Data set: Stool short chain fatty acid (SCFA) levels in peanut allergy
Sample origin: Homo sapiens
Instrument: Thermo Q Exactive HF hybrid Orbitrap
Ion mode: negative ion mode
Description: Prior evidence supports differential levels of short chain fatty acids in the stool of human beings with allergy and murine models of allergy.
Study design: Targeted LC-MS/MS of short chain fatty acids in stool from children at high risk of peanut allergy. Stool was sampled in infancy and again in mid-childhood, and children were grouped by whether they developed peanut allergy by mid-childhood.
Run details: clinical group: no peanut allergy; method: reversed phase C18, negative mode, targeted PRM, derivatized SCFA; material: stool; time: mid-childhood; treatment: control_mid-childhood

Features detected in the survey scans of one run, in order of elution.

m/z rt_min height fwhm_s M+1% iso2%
494.001 6.93 3.4e4 5 - -
249.964 6.93 3.1e4 5 - -
250.071 6.93 3.1e4 4 - -
212.097 6.94 1.7e6 4 - -
260.113 6.94 7.0e4 5 - -
313.990 6.94 3.8e4 6 - -
422.184 6.94 1.2e5 3 27 -
326.091 6.94 9.0e4 5 - -
222.088 6.95 1.2e5 64 - -
194.056 6.95 1.1e5 73 - -
232.763 6.95 2.9e4 11 - -
170.943 6.95 6.5e4 1 - -
458.161 6.96 5.1e4 3 - -
208.072 6.96 2.6e7 4 10 1
244.049 6.96 1.1e6 4 10 -
254.078 6.96 1.9e5 4 - -
272.072 6.96 3.6e4 4 - -
212.881 6.96 2.8e4 5 - -
209.070 6.96 2.7e5 4 9 -
197.075 6.97 7.8e4 74 - -
306.049 6.97 4.5e4 4 - -
322.065 6.97 1.7e6 4 12 1
246.046 6.97 3.7e5 4 11 -
198.936 6.97 1.2e5 3 - -
276.060 6.97 1.0e5 4 16 -
164.947 6.97 9.8e4 78 - -
420.983 6.97 8.6e4 4 - -
352.995 6.97 7.9e4 4 11 -
417.153 6.97 6.2e4 3 - -
305.971 6.97 4.1e4 4 - -
271.068 6.98 2.5e5 4 - -
306.961 6.98 1.0e5 5 12 -
184.915 6.98 6.5e4 74 - -
307.969 6.98 2.7e4 3 - -
208.018 6.99 1.2e5 2 - -
304.963 6.99 1.6e5 4 11 -
208.127 7.00 5.1e4 3 11 -
184.915 7.00 5.8e4 3 - -
208.019 7.00 7.5e4 1 - -
442.148 7.07 8.4e4 3 20 -
319.080 7.12 3.8e4 3 13 -
377.066 7.21 2.6e4 3 16 32
341.089 7.22 4.0e5 3 18 1
409.077 7.22 4.7e4 3 20 -
227.092 7.27 5.3e4 36 - -
293.125 7.29 9.3e4 3 15 -
407.118 7.29 3.3e4 3 18 -
260.044 7.35 2.5e5 3 9 -
306.049 7.36 1.6e5 3 10 -
215.009 7.36 2.9e4 15 - -
410.137 7.41 6.6e4 4 15 -
296.144 7.42 1.7e5 4 14 -
293.125 7.45 6.2e4 3 14 -
272.035 7.45 1.5e5 3 10 5
232.914 7.48 2.8e4 70 - -
210.051 7.48 4.2e4 3 11 -
197.963 7.50 1.2e5 61 - -
220.072 7.67 4.3e4 3 - -
220.072 7.77 9.6e4 4 13 -
265.926 7.83 7.9e4 4 7 13
280.094 7.90 7.0e4 3 12 -
250.102 7.90 3.2e4 3 13 -
296.108 7.90 2.9e4 3 14 -
247.084 7.92 3.9e4 3 12 -
293.089 7.93 3.3e4 3 12 -
201.113 7.93 6.1e4 11 13 -
321.066 7.95 2.8e4 3 16 -
252.012 7.96 1.9e5 3 9 -
277.047 7.96 9.1e4 3 12 -
192.928 7.97 1.3e5 68 - -
220.072 7.99 7.3e4 3 11 -
306.919 8.03 3.7e4 138 - -
228.125 8.05 7.0e4 4 - -
170.943 8.06 6.1e4 3 - -
340.097 8.06 4.2e4 5 - -
339.100 8.07 3.7e6 5 15 -
438.017 8.07 2.9e5 4 13 -
262.081 8.07 6.9e4 4 - -
224.213 8.07 3.9e4 5 - -
225.107 8.08 1.0e8 4 11 -
261.084 8.08 5.8e6 4 10 32
451.222 8.08 1.2e6 3 22 3
288.103 8.08 1.1e6 4 10 -
271.113 8.08 1.0e6 4 12 -
293.095 8.08 3.8e5 4 14 -
487.199 8.08 2.9e5 4 20 34
370.030 8.08 2.4e5 4 12 -
327.032 8.08 1.1e5 4 - -
323.006 8.08 9.8e4 4 - -
178.977 8.08 7.9e4 195 - -
323.075 8.08 7.5e4 4 - -
325.004 8.08 7.0e4 3 - -
343.043 8.08 6.8e4 4 - -
315.139 8.08 6.4e4 4 - -
333.035 8.08 5.5e4 4 - -
355.170 8.08 5.3e4 4 - -
325.993 8.08 4.3e4 7 - -
182.101 8.08 3.1e4 3 - -
335.033 8.08 3.1e4 4 - -
325.032 8.08 2.7e4 2 - -
